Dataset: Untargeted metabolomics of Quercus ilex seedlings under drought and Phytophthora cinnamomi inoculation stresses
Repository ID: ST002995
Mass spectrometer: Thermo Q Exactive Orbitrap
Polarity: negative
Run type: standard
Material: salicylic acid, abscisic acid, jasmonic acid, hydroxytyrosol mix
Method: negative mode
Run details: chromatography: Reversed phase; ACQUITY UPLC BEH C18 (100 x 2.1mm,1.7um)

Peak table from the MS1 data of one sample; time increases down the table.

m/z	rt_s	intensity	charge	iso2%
197.9022	40	4.8e5	-	-
358.8192	40	4.6e5	-	-
272.8897	40	3.7e5	-	-
410.7910	40	1.7e5	-	-
292.8742	40	1.6e5	-	-
324.8598	40	1.5e5	-	-
426.8063	40	1.3e5	-	-
112.9452	41	1.2e6	-	-
257.9134	41	3.2e5	-	-
361.8506	41	2.7e5	-	-
237.9302	41	2.0e5	-	-
112.4042	41	8.7e5	-	-
113.5540	41	8.5e5	-	-
382.9396	41	5.9e5	-	-
287.0382	41	3.7e5	-	-
225.3678	41	3.4e5	-	-
228.6047	41	3.4e5	-	-
242.9432	41	2.4e5	-	-
309.8703	41	2.1e5	-	-
343.9054	42	1.3e6	-	-
158.9908	42	9.2e5	-	-
439.8877	42	8.9e5	-	-
293.0488	42	8.5e5	-	-
475.8438	42	8.0e5	-	-
111.9981	42	7.8e5	-	-
305.0487	42	6.7e5	-	-
324.9548	42	6.2e5	-	-
112.4209	42	5.9e5	-	-
507.8750	42	5.8e5	-	-
371.9006	42	5.1e5	-	-
91.4603	42	4.3e5	-	-
491.8596	42	3.3e5	-	-
241.8820	42	2.9e5	-	-
275.0381	42	2.3e5	-	-
247.9232	42	1.9e5	-	-
154.9735	43	9.6e5	-	-
330.9209	43	7.3e5	-	-
213.9107	43	5.1e5	-	-
266.9236	43	4.8e5	-	-
264.9340	43	4.4e5	-	-
368.9187	43	4.0e5	-	-
353.8957	43	3.3e5	-	-
359.8618	43	2.5e5	-	-
459.8278	43	2.0e5	-	-
252.9033	43	2.0e5	-	-
151.8965	43	1.9e5	-	-
294.9145	43	1.5e5	-	-
113.5707	44	9.4e5	-	-
113.0113	44	7.2e5	-	-
112.9584	44	4.4e5	-	-
113.5595	44	3.6e5	-	-
163.9412	44	3.2e5	-	-
334.9113	44	2.9e5	-	-
300.9316	44	2.3e5	-	-
420.8406	44	1.5e5	-	-
193.0504	44	1.3e5	-	-
245.8625	44	1.3e5	-	-
89.0243	45	1.2e6	-	-
243.8960	45	1.5e5	-	-
295.8115	45	9.9e4	-	-
236.9296	45	3.9e5	-	-
247.8481	45	1.0e5	-	-
315.8449	46	7.3e5	-	-
164.9475	46	2.5e5	-	-
273.8639	47	1.9e5	-	-
426.8063	47	1.6e5	-	-
209.9353	47	1.3e5	-	-
310.8811	47	9.1e4	-	-
96.5189	48	2.2e5	-	-
97.4227	48	1.9e5	-	-
188.8876	48	9.6e4	-	-
232.9317	48	9.0e4	-	-
242.8921	49	1.2e5	-	-
183.8865	49	9.9e4	-	-
117.0555	49	9.3e4	-	-
157.0505	49	9.1e4	-	-
233.9472	49	8.3e4	-	-
242.8950	49	1.3e5	-	-
85.0294	49	8.2e4	-	-
96.9661	50	4.1e5	-	-
97.4237	50	2.1e5	-	-
208.9308	50	9.4e4	-	-
172.9576	50	8.7e4	-	-
235.0457	50	8.2e4	-	-
112.4215	51	3.1e5	-	-
233.9306	52	6.7e5	-	-
96.9660	52	2.6e5	-	-
208.9348	52	2.3e5	-	-
349.8242	52	9.2e4	-	-
129.0558	52	8.1e4	-	-
185.0453	53	7.8e5	-	-
110.9757	54	2.1e5	-	-
283.9130	54	9.4e4	-	-
112.4184	54	1.1e6	-	-
113.0261	54	1.7e5	-	-
199.9398	54	8.6e4	-	-
75.0087	55	6.7e5	-	-
163.0249	55	2.0e5	-	-
113.0110	55	1.2e5	-	-
223.0457	55	1.1e5	-	-
